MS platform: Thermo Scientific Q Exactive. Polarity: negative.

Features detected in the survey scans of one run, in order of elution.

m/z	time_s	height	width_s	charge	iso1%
783.337	423	1.3e5	2	-	-
836.341	423	1.2e5	5	-	-
677.665	424	3.1e5	3	-	-
178.051	424	3.1e5	8	-	-
621.000	424	1.5e5	21	-	-
729.003	424	1.4e5	20	-	-
278.477	424	2.5e5	20	-	-
499.323	424	2.1e5	16	-	-
981.343	424	3.6e5	16	1	28
178.949	424	3.1e5	38	-	-
703.500	424	1.7e5	20	-	-
841.333	424	1.7e5	19	-	-
676.001	424	1.1e5	8	-	-
799.341	425	2.2e5	16	-	-
424.991	425	1.8e5	17	-	-
440.481	425	1.8e5	20	-	-
927.009	425	1.8e5	20	-	-
946.504	425	1.6e5	2	-	-
229.156	425	1.4e5	6	-	-
891.008	425	1.3e5	4	-	-
802.337	425	1.3e5	5	-	-
352.989	425	8.0e5	21	-	-
412.981	425	3.7e5	21	-	-
787.000	425	2.8e5	7	-	-
871.344	425	1.5e5	17	-	-
757.503	425	1.2e5	12	-	-
196.973	425	2.2e5	25	-	-
585.998	425	2.0e5	19	-	-
947.006	425	1.6e5	18	-	-
732.664	425	1.5e5	5	-	-
916.511	425	1.5e5	18	-	-
702.502	425	1.4e5	16	-	-
835.508	425	1.3e5	11	-	-
805.333	426	1.4e5	17	-	-
247.980	426	1.3e5	26	-	-
521.983	426	1.7e5	22	-	-
640.998	426	4.5e5	16	-	-
595.497	426	4.1e5	22	-	-
143.970	426	1.9e5	22	-	-
532.996	426	1.1e5	2	-	-
433.492	427	3.1e5	19	-	-
72.923	427	1.9e5	19	-	-
180.946	427	1.7e5	19	-	-
497.992	427	1.5e5	16	-	-
872.009	427	2.3e5	19	-	-
430.982	427	1.2e5	4	-	-
803.666	427	1.2e5	3	-	-
275.481	427	7.0e5	27	-	-
130.957	427	6.5e5	197	-	-
598.493	427	3.4e5	20	-	-
586.663	427	2.4e5	12	-	-
498.263	427	1.8e5	7	-	-
748.336	427	1.3e5	5	-	-
785.335	427	1.3e5	7	-	-
593.500	427	1.3e5	15	-	-
838.671	428	6.4e5	16	-	-
678.330	428	2.0e5	21	-	-
129.940	428	1.9e5	18	-	-
172.098	428	1.8e5	7	-	-
890.508	428	1.7e5	7	1	87
495.662	428	1.6e5	19	-	-
917.009	428	1.2e5	3	-	-
930.758	428	1.1e5	3	-	-
274.483	428	4.7e5	20	-	-
569.994	428	4.2e5	19	-	-
804.001	428	3.3e5	12	-	-
731.001	428	2.3e5	10	2	46
158.082	428	2.2e5	11	-	-
931.759	428	1.6e5	6	-	-
387.478	428	1.4e5	11	-	-
981.674	428	1.3e5	12	-	-
748.999	428	1.2e5	3	-	-
438.484	428	8.3e5	18	-	-
466.983	428	8.3e5	25	1	17
426.322	428	5.8e5	20	-	-
783.671	428	5.5e5	18	-	-
781.008	428	2.5e5	17	-	-
549.996	428	2.5e5	13	-	-
904.757	428	1.8e5	3	-	-
728.006	428	1.6e5	12	-	-
331.978	428	1.3e5	2	-	-
903.760	428	1.1e5	11	-	-
694.667	429	8.6e5	18	-	-
445.321	429	8.1e5	20	1	11
516.991	429	7.8e5	20	-	-
784.337	429	6.2e5	18	-	-
551.328	429	5.4e5	12	-	-
568.996	429	4.3e5	20	-	-
554.656	429	3.0e5	12	-	-
982.674	429	2.3e5	19	-	-
978.015	429	2.2e5	15	-	-
607.659	429	2.0e5	5	-	-
478.660	429	1.7e5	20	-	-
639.001	429	1.7e5	12	-	-
201.967	429	1.6e5	20	-	-
662.659	429	1.5e5	8	-	-
817.675	429	1.3e5	13	-	-
620.002	429	1.2e5	17	-	-
444.656	429	8.3e5	18	-	-
445.987	429	7.9e5	18	-	-
837.340	429	7.1e5	17	-	-
642.329	429	4.1e5	11	-	-
731.999	429	4.0e5	7	-	-
640.332	429	3.6e5	12	-	-
443.324	429	3.0e5	16	-	-
386.480	429	3.0e5	21	-	-
587.329	429	2.8e5	15	-	-
604.331	429	2.6e5	8	-	-
594.499	429	2.4e5	21	-	-
70.926	429	2.3e5	6	-	-
931.260	429	2.2e5	4	-	-
945.508	429	2.2e5	8	-	-
839.502	429	2.0e5	3	-	-
837.672	429	1.8e5	15	-	-
140.922	429	1.6e5	21	-	-
142.918	429	1.6e5	19	-	-
696.996	429	1.5e5	5	-	-
463.488	429	1.5e5	23	-	-
704.499	429	1.4e5	18	-	-
448.650	429	1.4e5	10	-	-
393.649	429	1.4e5	6	-	-
626.991	429	1.2e5	19	-	-
512.997	429	1.2e5	9	-	-
757.503	429	1.1e5	2	-	-
465.984	429	6.6e5	24	-	-
406.990	429	4.9e5	19	-	-
641.664	429	4.6e5	12	-	-
979.346	429	4.5e5	7	-	-
657.334	429	2.7e5	11	-	-
549.331	429	1.5e5	2	-	-
464.487	429	1.4e5	22	-	-
621.331	429	1.2e5	3	-	-
835.675	429	1.2e5	3	-	-
195.888	429	1.1e5	18	-	-
176.952	430	2.6e5	18	-	-
841.001	430	1.8e5	19	-	-
273.484	430	1.5e5	19	-	-
436.986	430	1.4e5	2	-	-
536.323	430	1.1e5	3	-	-
277.478	430	4.8e5	19	-	-
410.652	430	4.3e5	19	-	-
106.041	430	3.1e5	4	-	-
623.330	430	2.7e5	6	-	-
661.994	430	2.4e5	5	-	-
656.668	430	2.0e5	7	-	-
769.332	430	1.4e5	6	-	-
890.010	430	1.3e5	8	-	-
929.006	430	1.3e5	2	-	-
677.997	430	1.2e5	3	-	-
693.668	430	1.2e5	4	-	-
435.988	430	1.2e5	4	-	-
279.475	430	1.1e5	5	-	-
137.987	430	1.9e5	29	-	-
355.484	430	1.8e5	20	-	-
170.024	430	1.5e5	22	-	-
836.008	430	7.7e5	18	-	-
551.993	430	6.4e5	18	1	13
544.491	430	4.3e5	22	-	-
980.012	430	3.9e5	18	-	-
464.301	430	3.8e5	10	1	31
482.654	430	3.8e5	16	-	-
550.662	430	3.7e5	15	-	-
588.660	430	3.1e5	12	-	-
639.667	430	3.1e5	4	-	-
942.014	430	2.5e5	16	-	-
447.984	430	2.4e5	18	-	-
729.336	430	2.2e5	17	-	-
821.003	430	2.1e5	6	-	-
818.341	430	2.0e5	8	-	-
141.973	430	1.9e5	19	-	-
357.481	430	1.6e5	24	-	-
749.667	430	1.5e5	8	-	-
747.669	430	1.4e5	4	-	-
732.666	430	1.4e5	9	-	-
876.003	430	1.2e5	8	-	-
569.661	430	1.1e5	10	-	-
332.478	431	9.1e5	19	-	-
385.481	431	7.5e5	18	-	-
276.479	431	6.8e5	23	-	-
443.990	431	5.1e5	20	-	-
515.326	431	4.7e5	11	-	-
764.672	431	3.5e5	9	-	-
483.319	431	2.6e5	10	-	-
786.001	431	2.6e5	15	-	-
834.011	431	2.4e5	17	-	-
943.512	431	2.4e5	8	-	-
874.671	431	2.1e5	9	-	-
819.673	431	2.0e5	8	-	-
917.510	431	1.9e5	10	-	-
927.674	431	1.8e5	14	-	-
498.658	431	1.8e5	14	-	-
839.668	431	1.5e5	4	-	-
929.761	431	1.5e5	5	-	-
520.984	431	1.5e5	7	-	-
410.485	431	1.3e5	2	-	-
146.967	431	7.4e5	30	-	-
516.658	431	6.5e5	17	-	-
480.657	431	5.7e5	15	-	-
543.492	431	5.1e5	20	-	-
840.003	431	4.9e5	19	-	-
413.980	431	4.7e5	21	-	-
304.978	431	4.4e5	20	-	-
658.666	431	4.3e5	10	-	-
464.320	431	3.8e5	14	-	-
411.317	431	2.8e5	17	-	-
643.661	431	2.6e5	19	-	-
589.326	431	2.5e5	12	-	-
918.507	431	2.0e5	6	2	57
231.953	431	2.0e5	19	-	-
540.497	431	1.9e5	18	-	-
572.989	431	1.8e5	18	-	-
945.342	431	1.7e5	20	-	-
931.759	431	1.6e5	3	-	-
442.659	431	1.5e5	14	-	-
502.984	431	1.4e5	2	-	-
488.991	431	1.1e5	5	-	-
573.988	431	1.1e5	15	-	-
695.332	431	8.9e5	18	-	-
696.664	431	6.0e5	17	-	-
409.320	431	4.9e5	18	-	-
730.002	431	4.4e5	13	-	-
570.993	431	3.9e5	20	-	-
658.000	431	3.9e5	3	-	-
496.327	431	3.7e5	20	-	-
765.338	431	3.3e5	11	-	-
692.004	431	2.7e5	16	-	-
546.488	431	2.3e5	11	-	-
698.660	431	2.0e5	8	-	-
625.327	431	1.9e5	14	-	-
608.325	431	1.7e5	14	-	-
764.006	431	1.7e5	13	-	-
838.338	431	1.7e5	17	-	-
566.999	431	1.6e5	21	-	-
784.668	431	1.5e5	7	-	-
699.328	431	1.3e5	7	-	-
695.998	432	7.1e5	16	-	-
446.653	432	6.4e5	18	-	-
326.487	432	4.8e5	20	-	-
659.331	432	4.4e5	13	-	-
307.974	432	3.5e5	29	-	-
360.977	432	3.3e5	19	-	-
944.677	432	1.7e5	9	-	-
930.261	432	1.5e5	10	-	-
233.950	432	1.4e5	19	-	-
946.674	432	1.4e5	7	-	-
494.483	432	1.5e5	23	-	-
445.654	432	1.1e5	3	-	-
943.011	432	2.3e5	21	-	-
624.662	432	2.3e5	16	-	-
917.011	432	1.7e5	3	-	-
448.649	432	1.7e5	7	-	-
892.007	432	1.5e5	7	-	-
483.985	432	1.3e5	13	-	-
547.486	432	1.2e5	4	-	-
427.654	433	8.7e5	20	-	-
380.489	433	6.4e5	22	-	-
621.998	433	5.5e5	4	-	-
519.986	433	4.8e5	25	-	-
439.483	433	4.3e5	21	-	-
146.028	433	3.1e5	7	-	-
479.325	433	3.1e5	8	-	-
571.991	433	2.8e5	20	-	-
676.333	433	2.4e5	16	-	-
804.667	433	2.4e5	6	-	-
622.664	433	1.9e5	9	-	-
675.002	433	1.8e5	6	-	-
732.997	433	1.6e5	14	-	-
533.660	433	1.5e5	12	-	-
511.998	433	1.4e5	20	-	-
679.662	433	1.4e5	16	-	-
948.004	433	1.2e5	5	-	-
757.503	433	1.2e5	3	-	-
694.001	433	7.4e5	16	1	23
434.490	433	7.3e5	22	-	-
500.987	433	6.5e5	17	-	-
693.335	433	6.5e5	18	-	-
300.984	433	5.6e5	22	-	-
428.985	433	5.5e5	20	-	-
837.007	433	4.6e5	20	-	-
462.324	433	4.1e5	13	-	-
944.011	433	3.9e5	16	1	78
676.999	433	3.6e5	19	-	-
493.485	433	3.6e5	20	-	-
541.495	433	3.4e5	17	-	-
840.668	433	3.1e5	17	-	-
800.008	433	3.1e5	16	-	-
978.681	433	2.9e5	14	-	-
132.954	433	2.8e5	208	-	-
589.992	433	2.0e5	12	-	-
782.007	433	1.9e5	22	-	-
841.999	433	1.7e5	22	-	-
926.344	433	1.7e5	8	-	-
836.341	433	1.4e5	9	-	-
803.002	433	1.1e5	3	-	-
552.659	433	6.3e5	17	-	-
604.997	433	2.9e5	10	-	-
461.658	433	2.7e5	4	-	-
534.326	433	1.7e5	5	-	-
330.979	433	1.6e5	24	-	-
379.490	433	1.6e5	21	-	-
918.009	433	1.5e5	18	-	-
216.981	434	2.7e5	8	-	-
768.666	434	1.7e5	19	-	-
555.322	434	1.7e5	15	-	-
798.675	434	1.5e5	3	-	-
891.008	434	1.5e5	7	-	-
195.888	434	1.2e5	8	-	-
110.917	434	8.3e5	32	-	-
785.002	434	7.3e5	18	-	-
836.674	434	6.4e5	17	-	-
517.324	434	6.0e5	23	-	-
514.994	434	5.4e5	20	-	-
697.329	434	4.4e5	18	-	-
425.657	434	4.4e5	15	-	-
501.653	434	4.0e5	15	-	-
692.670	434	4.0e5	15	-	-
597.494	434	3.9e5	19	-	-
767.334	434	3.7e5	16	-	-
518.655	434	3.7e5	17	3	108
803.336	434	3.7e5	12	-	-
459.994	434	3.6e5	19	-	-
545.489	434	3.4e5	18	-	-
983.340	434	2.5e5	5	-	-
836.508	434	2.3e5	5	-	-
430.316	434	2.0e5	12	-	-
390.321	434	1.7e5	12	-	-
254.970	434	1.6e5	19	-	-
904.758	434	1.5e5	4	2	69
763.341	434	1.5e5	9	-	-
462.489	434	1.3e5	20	-	-
925.012	434	1.3e5	4	-	-
489.990	434	1.3e5	17	-	-
924.347	434	1.2e5	7	-	-
428.319	434	8.3e5	17	-	-
426.988	434	8.0e5	19	-	-
487.494	434	6.6e5	21	-	-
623.996	434	6.1e5	19	-	-
481.988	434	4.9e5	18	-	-
659.997	434	4.7e5	17	-	-
405.992	434	4.7e5	20	-	-
605.663	434	3.8e5	11	-	-
642.995	434	3.6e5	11	-	-
606.328	434	3.6e5	4	-	-
606.994	434	2.9e5	4	-	-
730.666	434	2.6e5	5	-	-
768.000	434	2.6e5	4	-	-
872.674	434	2.4e5	5	-	-
946.506	434	1.9e5	9	-	-
392.984	434	1.9e5	21	-	-
925.679	434	1.5e5	5	-	-
535.656	434	1.5e5	11	-	-
756.504	434	1.4e5	12	-	-
570.325	434	1.2e5	7	-	-
490.988	434	1.1e5	19	-	-
942.679	434	1.1e5	2	-	-
496.993	434	6.8e5	17	-	-
553.325	434	4.7e5	18	-	-
463.655	434	4.5e5	22	-	-
408.655	434	3.7e5	19	-	-
514.661	434	3.3e5	11	-	-
766.003	434	3.2e5	13	-	-
391.653	434	3.2e5	7	-	-
697.995	434	2.9e5	17	-	-
392.318	434	2.9e5	14	-	-
486.495	434	2.5e5	20	-	-
390.987	434	2.4e5	15	-	-
599.491	434	2.3e5	18	-	-
919.507	434	1.8e5	3	-	-
694.333	434	1.8e5	10	-	-
695.665	434	1.8e5	15	-	-
875.337	434	1.7e5	5	-	-
656.668	434	1.3e5	3	-	-
639.001	434	1.2e5	5	-	-
252.973	435	8.7e5	25	-	-
839.004	435	4.7e5	18	3	102
802.670	435	4.6e5	17	-	-
801.339	435	4.4e5	17	1	26
479.991	435	4.3e5	18	-	-
447.318	435	4.0e5	16	-	-
980.678	435	3.7e5	18	-	-
333.477	435	3.3e5	20	-	-
731.333	435	2.7e5	2	-	-
356.483	435	2.1e5	15	-	-
72.963	435	2.1e5	11	-	-
194.976	435	1.9e5	21	-	-
600.490	435	1.6e5	21	-	-
748.335	435	1.4e5	7	-	-
383.983	435	1.3e5	13	-	-
890.009	435	1.3e5	5	2	128
196.064	435	1.2e5	6	-	-
513.995	435	6.5e5	27	-	-
458.995	435	4.5e5	22	-	-
802.005	435	4.4e5	19	1	25
782.340	435	3.6e5	6	1	33
587.995	435	3.3e5	15	-	-
982.009	435	2.9e5	15	-	-
820.338	435	2.5e5	6	-	-
249.977	435	2.4e5	18	-	-
874.005	435	2.3e5	6	-	-
329.981	435	2.1e5	16	-	-
